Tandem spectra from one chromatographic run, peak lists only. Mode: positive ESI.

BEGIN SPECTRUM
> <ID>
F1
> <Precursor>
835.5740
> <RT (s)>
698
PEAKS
(794.988, 100)
(803.552, 95)
(796.340, 72)
(596.734, 67)
(801.323, 60)
(717.788, 58)
(435.260, 51)
(625.636, 49)
(767.457, 49)
(174.025, 47)
(404.178, 47)
(768.461, 47)
(775.357, 47)
(796.704, 47)
END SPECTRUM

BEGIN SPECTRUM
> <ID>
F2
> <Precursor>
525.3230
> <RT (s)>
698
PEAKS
(133.084, 100)
(327.201, 98)
(508.430, 98)
(221.046, 77)
(196.872, 67)
(458.996, 67)
(162.109, 60)
(443.948, 58)
(267.023, 56)
(442.946, 56)
(443.256, 56)
(283.167, 53)
(341.027, 51)
(485.291, 51)
END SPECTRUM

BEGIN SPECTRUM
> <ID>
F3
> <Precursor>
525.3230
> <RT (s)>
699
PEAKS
(89.062, 100)
(293.123, 91)
(124.093, 87)
(133.094, 87)
(274.150, 72)
(239.131, 56)
(239.838, 54)
(371.075, 54)
(520.299, 52)
(311.243, 50)
(427.195, 50)
(123.935, 46)
(250.122, 46)
(449.349, 46)
END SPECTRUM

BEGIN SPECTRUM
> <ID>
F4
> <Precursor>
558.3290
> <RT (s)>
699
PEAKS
(401.105, 100)
(222.116, 49)
(296.180, 46)
(247.176, 43)
(188.044, 39)
(283.270, 39)
(527.339, 39)
(540.330, 39)
(302.032, 38)
(478.186, 38)
(237.072, 34)
(403.885, 34)
(139.968, 33)
(428.943, 33)
END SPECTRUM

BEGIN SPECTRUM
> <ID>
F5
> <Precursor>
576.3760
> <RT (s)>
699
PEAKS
(576.380, 100)
(558.816, 3)
(164.923, 3)
(465.244, 3)
(499.192, 3)
(144.074, 3)
(466.772, 3)
(408.033, 3)
(93.072, 3)
(123.093, 3)
(297.982, 3)
(423.314, 3)
(441.303, 3)
(529.066, 3)
END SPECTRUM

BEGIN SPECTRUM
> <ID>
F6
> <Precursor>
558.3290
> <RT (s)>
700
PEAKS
(516.322, 100)
(523.319, 59)
(287.151, 44)
(366.232, 44)
(434.394, 44)
(266.115, 40)
(348.110, 40)
(161.100, 35)
(59.047, 34)
(177.094, 32)
(542.211, 29)
(95.088, 26)
(260.167, 24)
(363.129, 24)
END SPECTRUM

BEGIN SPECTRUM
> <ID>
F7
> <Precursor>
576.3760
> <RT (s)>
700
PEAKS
(576.381, 100)
(556.375, 13)
(337.075, 9)
(495.162, 9)
(452.359, 7)
(177.052, 7)
(407.257, 7)
(491.306, 7)
(401.261, 6)
(163.110, 4)
(416.286, 4)
(480.215, 4)
(372.390, 3)
(453.943, 3)
END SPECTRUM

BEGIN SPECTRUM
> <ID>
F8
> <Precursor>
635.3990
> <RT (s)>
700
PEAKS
(115.077, 100)
(172.113, 79)
(613.023, 77)
(416.265, 75)
(173.157, 68)
(355.225, 68)
(630.166, 64)
(133.982, 62)
(389.787, 57)
(543.352, 57)
(575.008, 57)
(502.309, 55)
(423.228, 53)
(259.167, 49)
END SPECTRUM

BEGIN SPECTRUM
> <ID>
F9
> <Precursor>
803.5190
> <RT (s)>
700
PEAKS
(803.530, 100)
(803.508, 42)
(743.451, 12)
(506.808, 9)
(690.791, 8)
(757.326, 6)
(557.685, 6)
(582.364, 6)
(526.099, 6)
(692.542, 6)
(349.199, 5)
(381.147, 5)
(393.047, 5)
(519.240, 5)
END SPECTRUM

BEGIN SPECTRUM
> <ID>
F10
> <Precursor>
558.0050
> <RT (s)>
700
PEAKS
(558.001, 100)
(428.354, 41)
(312.298, 20)
(119.088, 18)
(311.298, 18)
(539.962, 18)
(513.300, 17)
(173.090, 16)
(269.926, 16)
(539.337, 15)
(483.798, 14)
(439.202, 14)
(453.327, 14)
(541.597, 14)
END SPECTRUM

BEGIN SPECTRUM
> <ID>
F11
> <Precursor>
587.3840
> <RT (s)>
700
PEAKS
(587.392, 100)
(283.268, 57)
(117.095, 55)
(259.097, 55)
(247.058, 49)
(547.301, 47)
(303.177, 37)
(405.200, 37)
(532.832, 37)
(89.057, 32)
(175.135, 32)
(278.177, 32)
(133.089, 30)
(437.124, 29)
END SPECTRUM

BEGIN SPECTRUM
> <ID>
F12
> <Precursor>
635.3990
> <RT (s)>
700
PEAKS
(635.402, 100)
(573.975, 14)
(145.099, 13)
(221.102, 13)
(463.228, 10)
(631.070, 10)
(233.179, 8)
(589.402, 7)
(608.588, 7)
(173.114, 6)
(250.046, 6)
(376.247, 6)
(413.777, 6)
(545.966, 6)
END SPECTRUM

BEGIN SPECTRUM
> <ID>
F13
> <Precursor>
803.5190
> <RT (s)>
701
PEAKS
(803.527, 100)
(600.311, 18)
(683.430, 9)
(439.230, 8)
(100.121, 7)
(131.067, 6)
(432.120, 6)
(537.015, 6)
(287.148, 6)
(720.975, 5)
(176.134, 5)
(614.046, 5)
(431.978, 5)
(709.477, 5)
END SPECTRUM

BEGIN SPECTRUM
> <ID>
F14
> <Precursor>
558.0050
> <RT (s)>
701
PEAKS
(558.012, 100)
(499.294, 18)
(360.090, 12)
(549.369, 11)
(334.175, 11)
(499.434, 11)
(466.295, 10)
(187.042, 9)
(515.307, 9)
(365.317, 8)
(428.325, 8)
(111.116, 8)
(237.040, 8)
(98.919, 8)
END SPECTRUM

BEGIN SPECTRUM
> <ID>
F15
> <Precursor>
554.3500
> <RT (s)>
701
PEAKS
(247.172, 100)
(339.016, 97)
(472.937, 88)
(537.413, 88)
(163.156, 85)
(101.095, 82)
(207.088, 79)
(389.252, 76)
(419.136, 73)
(235.060, 70)
(293.121, 70)
(547.710, 70)
(541.579, 64)
(144.070, 61)
END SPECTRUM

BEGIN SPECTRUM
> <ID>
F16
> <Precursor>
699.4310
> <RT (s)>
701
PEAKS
(699.436, 100)
(179.115, 9)
(499.161, 9)
(311.151, 8)
(395.143, 8)
(269.134, 7)
(615.294, 7)
(620.891, 7)
(388.872, 7)
(475.364, 7)
(667.297, 7)
(677.375, 7)
(437.427, 7)
(560.399, 7)
END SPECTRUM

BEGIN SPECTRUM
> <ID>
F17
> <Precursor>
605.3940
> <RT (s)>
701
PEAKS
(238.255, 100)
(105.029, 98)
(133.089, 89)
(334.228, 87)
(510.230, 77)
(270.855, 70)
(585.677, 70)
(453.286, 57)
(576.874, 55)
(193.129, 53)
(230.153, 53)
(317.176, 53)
(353.174, 53)
(531.359, 53)
END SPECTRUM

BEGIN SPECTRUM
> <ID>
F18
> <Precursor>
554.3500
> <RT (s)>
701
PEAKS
(133.088, 100)
(544.479, 67)
(483.150, 46)
(224.878, 44)
(328.203, 44)
(163.959, 43)
(395.274, 43)
(201.104, 38)
(284.835, 38)
(242.853, 36)
(251.177, 36)
(409.318, 36)
(485.589, 36)
(87.044, 34)
END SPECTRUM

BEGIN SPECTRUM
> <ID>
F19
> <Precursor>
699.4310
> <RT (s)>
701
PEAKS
(267.210, 100)
(331.071, 69)
(570.522, 64)
(687.446, 62)
(383.201, 57)
(655.477, 57)
(427.251, 52)
(611.486, 52)
(530.250, 50)
(109.102, 48)
(266.844, 48)
(561.821, 48)
(585.215, 48)
(663.280, 48)
END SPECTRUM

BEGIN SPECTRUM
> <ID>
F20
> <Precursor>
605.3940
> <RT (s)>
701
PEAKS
(605.391, 100)
(544.018, 47)
(133.097, 41)
(523.868, 26)
(361.221, 22)
(490.729, 22)
(558.402, 22)
(524.968, 20)
(569.331, 20)
(582.824, 19)
(367.219, 18)
(407.208, 18)
(411.717, 18)
(196.864, 17)
END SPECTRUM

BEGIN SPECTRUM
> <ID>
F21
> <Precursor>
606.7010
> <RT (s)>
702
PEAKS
(361.224, 100)
(586.380, 75)
(149.067, 64)
(390.148, 64)
(205.191, 59)
(574.869, 59)
(377.966, 57)
(483.374, 55)
(582.440, 55)
(329.136, 48)
(343.219, 48)
(429.809, 48)
(177.118, 45)
(224.228, 45)
END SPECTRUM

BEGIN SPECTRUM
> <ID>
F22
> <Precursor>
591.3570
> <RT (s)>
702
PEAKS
(511.997, 100)
(203.189, 60)
(532.422, 50)
(372.286, 41)
(587.696, 38)
(64.979, 35)
(512.331, 33)
(556.380, 32)
(186.127, 31)
(474.092, 29)
(236.138, 28)
(570.246, 28)
(378.659, 26)
(510.420, 26)
END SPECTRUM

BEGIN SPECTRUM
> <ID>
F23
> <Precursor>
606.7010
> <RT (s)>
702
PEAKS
(492.281, 100)
(560.435, 92)
(339.134, 69)
(508.322, 61)
(587.715, 60)
(361.205, 48)
(501.677, 48)
(171.088, 47)
(524.957, 47)
(550.349, 44)
(453.259, 37)
(327.269, 34)
(377.246, 34)
(139.913, 32)
END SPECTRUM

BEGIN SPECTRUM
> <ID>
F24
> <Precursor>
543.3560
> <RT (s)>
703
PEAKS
(175.146, 100)
(280.098, 57)
(442.820, 52)
(260.843, 48)
(406.155, 43)
(223.097, 42)
(510.320, 41)
(441.270, 39)
(138.026, 36)
(283.261, 33)
(452.883, 33)
(235.144, 32)
(123.935, 30)
(253.970, 30)
END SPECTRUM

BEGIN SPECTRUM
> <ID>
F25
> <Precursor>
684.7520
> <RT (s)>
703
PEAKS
(158.092, 100)
(655.436, 96)
(301.078, 80)
(624.402, 60)
(294.114, 58)
(401.002, 56)
(435.252, 53)
(607.423, 53)
(661.882, 53)
(644.878, 49)
(519.308, 47)
(554.341, 47)
(345.223, 42)
(355.058, 42)
END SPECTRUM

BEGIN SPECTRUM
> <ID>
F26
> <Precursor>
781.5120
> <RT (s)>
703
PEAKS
(781.512, 100)
(724.456, 9)
(545.328, 7)
(471.280, 6)
(503.375, 6)
(441.292, 6)
(181.080, 4)
(427.261, 4)
(266.912, 4)
(421.886, 4)
(740.910, 4)
(769.668, 4)
(211.095, 4)
(413.871, 4)
END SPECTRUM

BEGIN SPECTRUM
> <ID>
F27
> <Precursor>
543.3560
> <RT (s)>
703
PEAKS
(295.190, 100)
(137.067, 92)
(178.971, 60)
(411.275, 58)
(118.101, 51)
(292.222, 45)
(504.266, 41)
(135.050, 40)
(191.035, 40)
(279.154, 38)
(367.257, 38)
(175.125, 33)
(379.796, 29)
(390.699, 27)
END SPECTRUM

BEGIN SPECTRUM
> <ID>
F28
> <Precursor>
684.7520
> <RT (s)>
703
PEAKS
(684.760, 100)
(301.072, 19)
(422.701, 17)
(416.950, 17)
(513.380, 16)
(175.144, 15)
(497.780, 14)
(644.477, 13)
(337.102, 13)
(644.915, 12)
(244.156, 10)
(545.112, 10)
(645.376, 10)
(220.166, 9)
END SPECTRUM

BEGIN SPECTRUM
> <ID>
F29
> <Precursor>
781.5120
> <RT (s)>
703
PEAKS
(781.505, 100)
(723.814, 7)
(364.064, 4)
(549.368, 4)
(222.187, 4)
(546.642, 4)
(690.965, 4)
(754.127, 3)
(475.246, 3)
(544.872, 3)
(763.824, 3)
(164.112, 3)
(387.180, 3)
(418.710, 3)
END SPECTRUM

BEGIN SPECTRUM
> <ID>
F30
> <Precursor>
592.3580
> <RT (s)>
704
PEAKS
(592.365, 100)
(551.195, 18)
(145.094, 13)
(273.969, 13)
(535.358, 13)
(487.067, 12)
(399.296, 12)
(319.118, 11)
(456.376, 11)
(546.437, 10)
(218.214, 9)
(211.033, 9)
(556.254, 9)
(203.091, 9)
END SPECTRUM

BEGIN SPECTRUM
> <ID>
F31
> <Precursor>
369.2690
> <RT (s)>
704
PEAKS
(272.847, 100)
(352.131, 89)
(243.168, 86)
(285.215, 74)
(179.070, 71)
(253.114, 71)
(164.084, 69)
(207.104, 69)
(281.135, 69)
(293.876, 69)
(187.077, 63)
(193.079, 63)
(108.050, 60)
(173.130, 57)
END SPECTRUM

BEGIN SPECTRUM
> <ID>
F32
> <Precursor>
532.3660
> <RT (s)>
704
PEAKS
(312.214, 100)
(101.100, 86)
(484.292, 82)
(252.197, 68)
(115.074, 60)
(250.180, 56)
(474.336, 56)
(175.133, 55)
(305.224, 54)
(135.082, 52)
(152.075, 50)
(205.119, 50)
(251.178, 50)
(175.123, 48)
END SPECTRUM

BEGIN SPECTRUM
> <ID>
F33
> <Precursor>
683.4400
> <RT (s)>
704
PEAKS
(649.419, 100)
(649.934, 53)
(649.443, 45)
(165.107, 39)
(484.222, 39)
(145.123, 24)
(365.070, 24)
(562.312, 24)
(360.336, 21)
(426.105, 20)
(631.149, 20)
(543.025, 19)
(592.381, 19)
(599.863, 19)
END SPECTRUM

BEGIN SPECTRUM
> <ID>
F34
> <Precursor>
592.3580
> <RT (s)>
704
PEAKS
(514.249, 100)
(234.154, 79)
(528.447, 69)
(531.315, 64)
(364.140, 60)
(191.182, 57)
(417.324, 57)
(352.144, 55)
(552.304, 55)
(336.056, 52)
(530.896, 52)
(272.256, 50)
(467.325, 50)
(556.398, 50)
END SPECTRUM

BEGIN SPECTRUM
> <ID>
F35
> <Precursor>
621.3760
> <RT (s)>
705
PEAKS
(621.384, 100)
(589.878, 14)
(559.303, 7)
(285.178, 7)
(263.118, 6)
(428.057, 6)
(587.393, 5)
(403.266, 5)
(547.373, 5)
(117.098, 5)
(206.119, 5)
(306.919, 5)
(547.420, 5)
(321.977, 4)
END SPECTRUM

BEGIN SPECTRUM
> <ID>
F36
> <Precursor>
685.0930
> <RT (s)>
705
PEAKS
(685.101, 100)
(133.091, 10)
(556.328, 6)
(565.097, 6)
(135.088, 5)
(297.257, 4)
(169.092, 4)
(411.102, 4)
(406.948, 4)
(347.078, 4)
(482.297, 3)
(629.364, 3)
(467.178, 3)
(519.841, 3)
END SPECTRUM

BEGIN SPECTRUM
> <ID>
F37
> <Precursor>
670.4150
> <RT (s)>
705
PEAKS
(670.423, 100)
(468.989, 9)
(500.946, 5)
(245.226, 4)
(241.029, 4)
(195.178, 3)
(225.276, 3)
(426.301, 3)
(634.693, 3)
(667.413, 3)
(164.930, 3)
(289.165, 3)
(381.237, 3)
(346.986, 3)
END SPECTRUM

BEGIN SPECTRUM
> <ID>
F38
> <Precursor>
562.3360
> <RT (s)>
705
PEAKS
(482.231, 100)
(457.327, 74)
(281.879, 72)
(501.436, 65)
(216.834, 51)
(346.926, 49)
(543.669, 46)
(522.802, 44)
(503.351, 42)
(175.047, 40)
(233.032, 39)
(108.080, 35)
(313.207, 35)
(373.202, 35)
END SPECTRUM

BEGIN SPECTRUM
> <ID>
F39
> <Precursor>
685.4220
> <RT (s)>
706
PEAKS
(358.698, 100)
(407.346, 68)
(443.321, 56)
(438.132, 53)
(669.508, 53)
(485.124, 51)
(133.093, 44)
(433.289, 44)
(519.307, 42)
(526.723, 42)
(210.136, 39)
(350.784, 37)
(431.088, 37)
(344.860, 35)
END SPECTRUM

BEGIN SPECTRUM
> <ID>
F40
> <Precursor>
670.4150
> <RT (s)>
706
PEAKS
(629.044, 100)
(189.054, 92)
(607.184, 78)
(335.197, 70)
(283.262, 68)
(364.872, 68)
(380.246, 65)
(553.391, 65)
(534.190, 62)
(482.932, 59)
(609.243, 59)
(653.226, 57)
(281.207, 54)
(442.027, 54)
END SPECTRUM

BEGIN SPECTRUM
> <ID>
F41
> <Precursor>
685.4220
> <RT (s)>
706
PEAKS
(423.324, 100)
(453.121, 56)
(366.980, 55)
(421.314, 52)
(402.985, 44)
(531.313, 39)
(650.425, 39)
(283.153, 38)
(601.382, 38)
(215.034, 34)
(329.330, 34)
(563.327, 34)
(241.250, 31)
(327.901, 31)
END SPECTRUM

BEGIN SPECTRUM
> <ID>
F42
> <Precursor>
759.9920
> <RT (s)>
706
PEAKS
(759.996, 100)
(536.412, 9)
(423.297, 7)
(157.102, 6)
(547.351, 6)
(700.018, 6)
(570.983, 5)
(327.054, 5)
(523.029, 5)
(603.009, 5)
(371.314, 4)
(310.183, 4)
(89.059, 4)
(280.189, 4)
END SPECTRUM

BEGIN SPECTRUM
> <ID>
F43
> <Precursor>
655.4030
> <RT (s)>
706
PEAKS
(655.408, 100)
(511.832, 17)
(233.186, 13)
(614.347, 11)
(487.258, 9)
(483.311, 8)
(373.119, 8)
(469.226, 7)
(638.417, 7)
(174.090, 6)
(311.159, 5)
(626.895, 5)
(556.328, 5)
(175.132, 5)
END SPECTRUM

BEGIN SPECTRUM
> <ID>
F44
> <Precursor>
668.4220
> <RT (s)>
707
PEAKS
(585.563, 100)
(668.413, 95)
(139.045, 39)
(637.830, 38)
(273.139, 35)
(230.145, 34)
(189.158, 31)
(663.933, 31)
(510.347, 29)
(564.380, 29)
(329.201, 28)
(428.793, 26)
(448.309, 26)
(643.397, 26)
END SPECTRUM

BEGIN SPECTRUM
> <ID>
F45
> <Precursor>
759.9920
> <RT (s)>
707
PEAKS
(759.992, 100)
(657.856, 12)
(678.988, 10)
(590.882, 8)
(450.373, 7)
(107.966, 6)
(331.208, 6)
(752.418, 6)
(199.105, 6)
(739.945, 6)
(403.333, 5)
(495.329, 5)
(175.158, 5)
(198.862, 5)
END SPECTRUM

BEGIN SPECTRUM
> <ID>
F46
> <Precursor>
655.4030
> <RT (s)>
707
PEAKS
(655.408, 100)
(194.118, 15)
(243.240, 9)
(249.186, 9)
(583.837, 8)
(601.415, 8)
(611.399, 8)
(94.072, 7)
(245.117, 7)
(619.438, 7)
(620.381, 7)
(278.173, 6)
(237.080, 6)
(285.146, 6)
END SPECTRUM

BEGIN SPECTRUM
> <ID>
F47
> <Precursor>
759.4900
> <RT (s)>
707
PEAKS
(759.500, 100)
(415.237, 6)
(283.277, 5)
(318.939, 5)
(746.450, 5)
(393.796, 4)
(719.104, 3)
(739.400, 3)
(108.085, 3)
(588.768, 3)
(89.067, 2)
(751.490, 2)
(610.848, 2)
(284.270, 2)
END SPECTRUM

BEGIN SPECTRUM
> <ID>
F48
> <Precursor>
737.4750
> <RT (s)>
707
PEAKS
(336.198, 100)
(165.092, 86)
(509.151, 66)
(303.197, 64)
(656.985, 58)
(469.295, 56)
(525.125, 52)
(724.128, 50)
(526.258, 48)
(147.096, 46)
(621.182, 46)
(297.304, 44)
(459.388, 44)
(375.321, 42)
END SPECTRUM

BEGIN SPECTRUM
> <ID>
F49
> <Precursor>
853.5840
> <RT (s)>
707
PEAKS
(205.125, 100)
(234.145, 69)
(681.619, 62)
(704.455, 51)
(639.939, 49)
(207.053, 44)
(348.143, 44)
(132.100, 42)
(694.971, 42)
(654.420, 40)
(732.458, 40)
(836.860, 40)
(227.117, 38)
(727.598, 38)
END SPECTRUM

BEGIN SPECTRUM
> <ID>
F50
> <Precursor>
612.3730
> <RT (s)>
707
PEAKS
(566.336, 100)
(488.379, 51)
(435.490, 43)
(409.357, 39)
(304.014, 38)
(529.297, 36)
(555.362, 36)
(157.101, 29)
(351.815, 26)
(355.082, 26)
(489.814, 25)
(209.160, 24)
(594.324, 24)
(571.378, 22)
END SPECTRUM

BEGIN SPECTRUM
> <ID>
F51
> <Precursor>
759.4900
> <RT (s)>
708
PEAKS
(759.495, 100)
(731.095, 3)
(133.090, 3)
(105.070, 2)
(281.057, 2)
(701.968, 2)
(406.666, 2)
(628.757, 2)
(698.925, 2)
(461.378, 2)
(207.065, 2)
(386.777, 2)
(459.208, 2)
(405.270, 2)
END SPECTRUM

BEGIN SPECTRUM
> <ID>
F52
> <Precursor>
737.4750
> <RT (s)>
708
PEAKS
(556.723, 100)
(624.714, 80)
(434.021, 72)
(563.442, 64)
(278.148, 59)
(635.424, 56)
(724.589, 54)
(452.029, 51)
(548.612, 51)
(653.316, 51)
(101.059, 49)
(596.223, 49)
(643.197, 46)
(721.490, 46)
END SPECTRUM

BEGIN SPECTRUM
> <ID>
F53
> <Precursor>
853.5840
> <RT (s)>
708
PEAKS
(853.581, 100)
(731.711, 19)
(389.256, 12)
(768.773, 9)
(127.069, 7)
(601.608, 7)
(403.172, 7)
(685.952, 6)
(265.011, 6)
(704.905, 5)
(770.939, 5)
END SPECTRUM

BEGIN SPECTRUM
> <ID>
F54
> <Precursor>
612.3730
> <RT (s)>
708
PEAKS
(513.394, 100)
(582.215, 86)
(301.217, 82)
(571.412, 73)
(524.049, 59)
(596.685, 50)
(85.099, 48)
(330.181, 45)
(297.169, 41)
(303.080, 38)
(419.211, 36)
(498.394, 36)
(316.132, 34)
(390.862, 34)
END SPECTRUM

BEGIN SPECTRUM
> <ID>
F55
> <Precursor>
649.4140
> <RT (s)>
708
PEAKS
(609.300, 100)
(166.093, 98)
(463.563, 67)
(551.295, 62)
(318.167, 54)
(291.856, 52)
(479.574, 52)
(528.863, 52)
(391.116, 50)
(509.889, 48)
(497.131, 46)
(347.138, 42)
(637.251, 42)
(641.438, 42)
END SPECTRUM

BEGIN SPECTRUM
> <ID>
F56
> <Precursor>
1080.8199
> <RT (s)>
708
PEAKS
(291.222, 100)
(233.180, 77)
(915.296, 74)
(609.131, 57)
(117.093, 52)
(175.141, 51)
(728.897, 49)
(707.932, 46)
(1054.484, 46)
(703.231, 44)
(175.130, 41)
(157.132, 39)
(913.732, 39)
(934.660, 39)
END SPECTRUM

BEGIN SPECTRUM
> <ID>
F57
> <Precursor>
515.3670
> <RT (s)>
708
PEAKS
(506.594, 100)
(474.365, 70)
(456.350, 65)
(238.155, 54)
(277.173, 52)
(347.149, 52)
(251.220, 50)
(276.159, 50)
(294.073, 50)
(135.987, 46)
(135.111, 43)
(288.093, 43)
(319.893, 43)
(384.231, 43)
END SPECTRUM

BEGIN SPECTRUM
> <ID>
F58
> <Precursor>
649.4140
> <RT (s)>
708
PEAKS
(192.002, 100)
(209.143, 94)
(636.477, 83)
(477.031, 69)
(640.763, 69)
(336.220, 67)
(395.236, 67)
(524.317, 67)
(644.620, 67)
(641.402, 61)
(177.117, 58)
(637.231, 58)
(75.004, 56)
(276.211, 56)
END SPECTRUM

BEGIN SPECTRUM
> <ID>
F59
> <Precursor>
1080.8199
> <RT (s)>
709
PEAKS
(1063.815, 100)
(175.130, 73)
(233.182, 73)
(118.099, 46)
(669.595, 44)
(438.500, 38)
(1036.192, 37)
(963.645, 33)
(982.737, 33)
(291.210, 32)
(590.320, 32)
(599.328, 28)
(1063.779, 27)
(117.091, 26)
END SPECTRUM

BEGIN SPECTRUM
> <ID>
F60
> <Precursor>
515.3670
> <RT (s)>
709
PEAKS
(184.989, 100)
(319.220, 38)
(156.140, 32)
(147.126, 29)
(221.026, 29)
(272.994, 29)
(149.138, 27)
(289.269, 27)
(305.762, 27)
(387.352, 27)
(439.849, 27)
(234.167, 26)
(244.008, 26)
(315.172, 26)
END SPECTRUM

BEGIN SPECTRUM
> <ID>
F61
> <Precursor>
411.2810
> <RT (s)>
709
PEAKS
(254.059, 100)
(283.212, 84)
(329.169, 81)
(160.995, 76)
(371.295, 73)
(157.107, 68)
(203.177, 59)
(212.059, 57)
(328.903, 57)
(141.095, 54)
(367.283, 54)
(371.207, 54)
(299.233, 51)
(330.850, 51)
END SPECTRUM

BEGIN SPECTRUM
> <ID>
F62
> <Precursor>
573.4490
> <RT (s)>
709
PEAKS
(236.145, 100)
(236.130, 31)
(492.915, 25)
(430.936, 20)
(469.295, 18)
(238.143, 17)
(237.137, 16)
(545.358, 15)
(375.241, 12)
(480.316, 12)
(85.098, 12)
(365.893, 12)
(182.896, 11)
(358.305, 11)
END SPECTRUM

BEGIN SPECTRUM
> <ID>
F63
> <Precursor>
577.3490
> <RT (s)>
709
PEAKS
(336.128, 100)
(399.218, 76)
(459.140, 57)
(197.194, 54)
(338.163, 54)
(317.148, 40)
(315.184, 38)
(519.385, 35)
(400.764, 33)
(351.884, 32)
(377.172, 32)
(377.234, 30)
(384.023, 30)
(402.155, 30)
END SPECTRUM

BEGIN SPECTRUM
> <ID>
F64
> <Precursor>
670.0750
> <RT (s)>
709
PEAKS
(670.084, 100)
(283.262, 37)
(209.138, 16)
(643.077, 15)
(409.343, 12)
(651.587, 11)
(316.080, 11)
(628.856, 10)
(584.910, 9)
(543.045, 8)
(307.239, 8)
(585.362, 8)
(356.075, 8)
(376.103, 8)
END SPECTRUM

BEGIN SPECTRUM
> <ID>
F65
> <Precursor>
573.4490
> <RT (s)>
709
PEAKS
(236.140, 100)
(514.013, 76)
(173.124, 28)
(556.350, 22)
(237.155, 19)
(246.193, 19)
(217.120, 18)
(516.331, 18)
(538.288, 15)
(125.030, 15)
(197.130, 14)
(500.362, 14)
(505.888, 13)
(275.152, 13)
END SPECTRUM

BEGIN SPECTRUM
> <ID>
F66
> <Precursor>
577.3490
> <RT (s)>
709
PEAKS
(117.094, 100)
(181.899, 83)
(446.079, 80)
(242.103, 76)
(427.137, 76)
(481.278, 76)
(196.078, 73)
(490.262, 73)
(556.107, 73)
(496.881, 68)
(410.903, 63)
(559.352, 63)
(348.916, 61)
(111.041, 56)
END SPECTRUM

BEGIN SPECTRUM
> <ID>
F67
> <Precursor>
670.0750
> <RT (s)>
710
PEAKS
(283.264, 100)
(579.312, 45)
(215.146, 37)
(643.487, 36)
(414.225, 33)
(373.132, 32)
(175.133, 29)
(486.568, 27)
(656.391, 27)
(244.120, 26)
(371.233, 26)
(385.051, 26)
(652.381, 26)
(388.227, 25)
END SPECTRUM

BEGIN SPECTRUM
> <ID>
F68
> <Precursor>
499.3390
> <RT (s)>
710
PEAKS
(482.314, 100)
(331.164, 80)
(123.118, 77)
(463.125, 74)
(369.116, 69)
(429.203, 66)
(200.106, 64)
(203.029, 63)
(412.058, 63)
(459.256, 63)
(221.136, 60)
(401.154, 54)
(458.330, 54)
(179.067, 51)
END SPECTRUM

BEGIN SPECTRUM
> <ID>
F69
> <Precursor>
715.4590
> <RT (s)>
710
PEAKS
(315.200, 100)
(349.221, 94)
(431.199, 76)
(574.350, 76)
(671.448, 76)
(217.078, 73)
(401.690, 70)
(451.124, 64)
(575.494, 64)
(117.093, 61)
(233.161, 61)
(403.228, 61)
(419.232, 61)
(545.115, 61)
END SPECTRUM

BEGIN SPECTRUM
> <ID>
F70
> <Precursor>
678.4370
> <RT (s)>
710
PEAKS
(113.109, 100)
(117.090, 62)
(607.432, 43)
(649.931, 42)
(587.311, 39)
(295.155, 35)
(389.251, 35)
(478.366, 35)
(387.317, 33)
(490.312, 33)
(634.407, 33)
(662.470, 33)
(373.061, 29)
(563.350, 29)
END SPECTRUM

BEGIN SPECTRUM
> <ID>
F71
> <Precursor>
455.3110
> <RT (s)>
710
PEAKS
(413.274, 100)
(329.152, 93)
(276.980, 86)
(319.175, 67)
(315.159, 65)
(107.968, 58)
(135.081, 56)
(157.098, 56)
(415.260, 56)
(427.219, 56)
(211.080, 51)
(415.292, 51)
(415.325, 51)
(415.180, 49)
END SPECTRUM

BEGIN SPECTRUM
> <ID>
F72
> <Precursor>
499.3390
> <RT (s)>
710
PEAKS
(191.116, 100)
(376.798, 91)
(171.009, 75)
(400.327, 66)
(273.132, 64)
(399.947, 57)
(356.739, 55)
(423.047, 55)
(458.373, 55)
(103.016, 52)
(303.200, 48)
(383.226, 45)
(160.042, 41)
(189.119, 41)
END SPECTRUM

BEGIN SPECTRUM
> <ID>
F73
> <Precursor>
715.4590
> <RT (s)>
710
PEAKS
(658.416, 100)
(175.133, 79)
(419.184, 58)
(567.086, 49)
(500.026, 41)
(675.430, 39)
(415.278, 38)
(390.331, 34)
(263.158, 33)
(420.868, 33)
(513.230, 33)
(109.067, 30)
(415.934, 26)
(703.745, 26)
END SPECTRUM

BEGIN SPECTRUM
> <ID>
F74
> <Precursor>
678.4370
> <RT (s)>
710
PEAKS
(561.329, 100)
(446.925, 91)
(638.308, 73)
(650.443, 68)
(245.033, 66)
(315.967, 61)
(617.414, 59)
(317.209, 57)
(635.358, 52)
(270.068, 50)
(397.211, 50)
(488.849, 50)
(547.331, 48)
(557.429, 48)
END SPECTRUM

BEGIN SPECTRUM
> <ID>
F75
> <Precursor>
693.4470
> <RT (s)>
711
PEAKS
(133.091, 100)
(576.789, 86)
(496.361, 36)
(401.669, 35)
(365.200, 34)
(567.303, 34)
(578.352, 29)
(671.433, 29)
(540.357, 28)
(228.237, 27)
(370.867, 27)
(413.129, 27)
(395.256, 24)
(453.106, 24)
END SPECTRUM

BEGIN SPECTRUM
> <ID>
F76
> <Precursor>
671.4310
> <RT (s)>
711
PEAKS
(671.438, 100)
(646.020, 6)
(656.892, 5)
(501.093, 4)
(237.125, 4)
(649.405, 4)
(459.266, 3)
(579.005, 3)
(661.376, 3)
(194.979, 3)
(344.317, 3)
(355.093, 3)
(635.778, 3)
(637.373, 3)
END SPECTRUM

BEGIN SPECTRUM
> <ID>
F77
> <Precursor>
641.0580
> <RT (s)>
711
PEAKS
(438.213, 100)
(408.999, 52)
(198.873, 45)
(148.119, 41)
(243.933, 37)
(219.166, 34)
(428.214, 32)
(423.274, 30)
(390.288, 29)
(490.822, 29)
(85.099, 26)
(498.861, 26)
(269.250, 25)
(621.728, 25)
END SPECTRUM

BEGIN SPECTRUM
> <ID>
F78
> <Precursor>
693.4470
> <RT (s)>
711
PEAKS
(117.092, 100)
(606.285, 81)
(675.539, 81)
(241.226, 70)
(563.252, 68)
(291.203, 65)
(450.217, 65)
(570.481, 59)
(342.972, 57)
(441.438, 57)
(618.299, 57)
(660.748, 57)
(663.505, 57)
(676.364, 57)
END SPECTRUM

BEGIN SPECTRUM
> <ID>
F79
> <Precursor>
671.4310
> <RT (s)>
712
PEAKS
(671.439, 100)
(53.944, 3)
(459.269, 3)
(577.085, 2)
(174.161, 2)
(542.121, 2)
(428.983, 2)
(612.474, 2)
(160.110, 1)
(384.982, 1)
(489.812, 1)
(557.370, 1)
(267.220, 1)
(288.100, 1)
END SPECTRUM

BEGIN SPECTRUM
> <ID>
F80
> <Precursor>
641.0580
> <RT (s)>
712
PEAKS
(566.360, 100)
(390.902, 76)
(596.079, 73)
(418.363, 71)
(329.278, 64)
(343.136, 60)
(128.076, 53)
(558.953, 53)
(601.346, 53)
(474.306, 51)
(371.190, 49)
(177.113, 47)
(283.274, 47)
(381.019, 47)
END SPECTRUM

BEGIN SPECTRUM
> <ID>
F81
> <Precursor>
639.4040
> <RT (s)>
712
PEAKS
(639.412, 100)
(565.326, 81)
(283.261, 67)
(241.869, 56)
(288.154, 45)
(271.164, 42)
(459.305, 40)
(541.866, 40)
(599.290, 36)
(432.135, 34)
(415.021, 31)
(484.443, 31)
(386.751, 30)
(123.037, 26)
END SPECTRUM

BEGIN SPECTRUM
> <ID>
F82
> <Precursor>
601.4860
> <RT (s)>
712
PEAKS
(293.212, 100)
(283.211, 78)
(493.231, 69)
(561.327, 69)
(313.212, 65)
(520.645, 61)
(267.117, 59)
(292.200, 57)
(249.203, 55)
(562.703, 53)
(292.210, 47)
(217.075, 47)
(349.122, 47)
(293.182, 43)
END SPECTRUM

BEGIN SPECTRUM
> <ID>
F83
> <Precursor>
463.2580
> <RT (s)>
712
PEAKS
(355.230, 100)
(356.244, 70)
(83.090, 34)
(356.224, 22)
(158.100, 21)
(422.932, 21)
(137.060, 18)
(422.236, 17)
(171.141, 16)
(158.964, 14)
(229.084, 14)
(377.183, 14)
(365.260, 13)
(140.006, 13)
END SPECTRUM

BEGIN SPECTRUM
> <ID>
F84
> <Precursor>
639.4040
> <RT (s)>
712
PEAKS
(283.264, 100)
(639.396, 77)
(283.283, 42)
(199.177, 30)
(159.143, 27)
(448.248, 25)
(138.093, 19)
(420.103, 18)
(508.090, 18)
(306.939, 18)
(330.897, 18)
(478.917, 18)
(595.072, 18)
(173.114, 17)
END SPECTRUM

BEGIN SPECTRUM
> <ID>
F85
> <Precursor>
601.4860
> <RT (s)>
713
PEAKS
(266.171, 100)
(279.107, 87)
(541.467, 87)
(216.143, 72)
(437.362, 72)
(348.172, 67)
(237.222, 61)
(473.135, 61)
(377.231, 57)
(378.267, 57)
(401.053, 57)
(453.768, 57)
(133.090, 50)
(310.319, 50)
END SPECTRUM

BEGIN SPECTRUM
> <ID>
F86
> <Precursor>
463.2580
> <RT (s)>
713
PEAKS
(355.229, 100)
(221.149, 43)
(322.827, 43)
(140.016, 42)
(181.096, 33)
(211.134, 31)
(445.341, 31)
(207.141, 29)
(97.101, 28)
(171.136, 26)
(289.291, 26)
(274.926, 25)
END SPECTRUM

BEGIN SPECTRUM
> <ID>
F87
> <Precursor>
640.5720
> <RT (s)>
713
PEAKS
(283.264, 100)
(255.234, 8)
(284.269, 8)
END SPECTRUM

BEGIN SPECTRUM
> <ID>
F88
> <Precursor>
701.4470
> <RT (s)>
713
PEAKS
(701.443, 100)
(673.459, 18)
(578.197, 15)
(503.768, 14)
(472.338, 14)
(434.359, 12)
(492.289, 12)
(540.800, 12)
(571.919, 12)
(444.905, 11)
(329.143, 10)
(616.093, 10)
(117.091, 10)
(552.762, 10)
END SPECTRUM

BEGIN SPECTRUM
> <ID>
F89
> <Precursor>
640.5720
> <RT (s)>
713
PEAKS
(283.264, 100)
(284.269, 12)
(255.234, 8)
(311.305, 5)
(311.292, 4)
END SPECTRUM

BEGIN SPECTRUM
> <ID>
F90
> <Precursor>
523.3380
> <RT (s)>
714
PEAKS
(279.131, 100)
(283.196, 66)
(242.161, 34)
(281.064, 30)
(260.237, 27)
(401.179, 23)
(419.044, 20)
(479.261, 18)
(149.060, 17)
(283.052, 17)
(231.943, 17)
(263.236, 16)
(237.108, 15)
(345.013, 15)
END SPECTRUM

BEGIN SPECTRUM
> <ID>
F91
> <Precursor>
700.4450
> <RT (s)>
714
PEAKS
(700.437, 100)
(586.083, 27)
(205.150, 20)
(302.085, 17)
(275.190, 15)
(252.158, 14)
(114.132, 13)
(642.204, 13)
(646.559, 11)
(684.183, 11)
(383.169, 11)
(664.427, 11)
(525.279, 11)
(671.931, 11)
END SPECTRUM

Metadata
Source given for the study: cover crops
Preparation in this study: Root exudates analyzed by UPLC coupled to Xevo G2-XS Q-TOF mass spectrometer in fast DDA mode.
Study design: Root exudates of about 19 cover crop species were profiled by untapped LC-MS/MS in data-dependent acquisition mode. Each species has about three replicates, alongside pooled QC and blank samples. The design supports comparing exudate profiles between species.
Material: root exudate
Project: CoverCrop RootExudates LCMS/MS DDA
Accession: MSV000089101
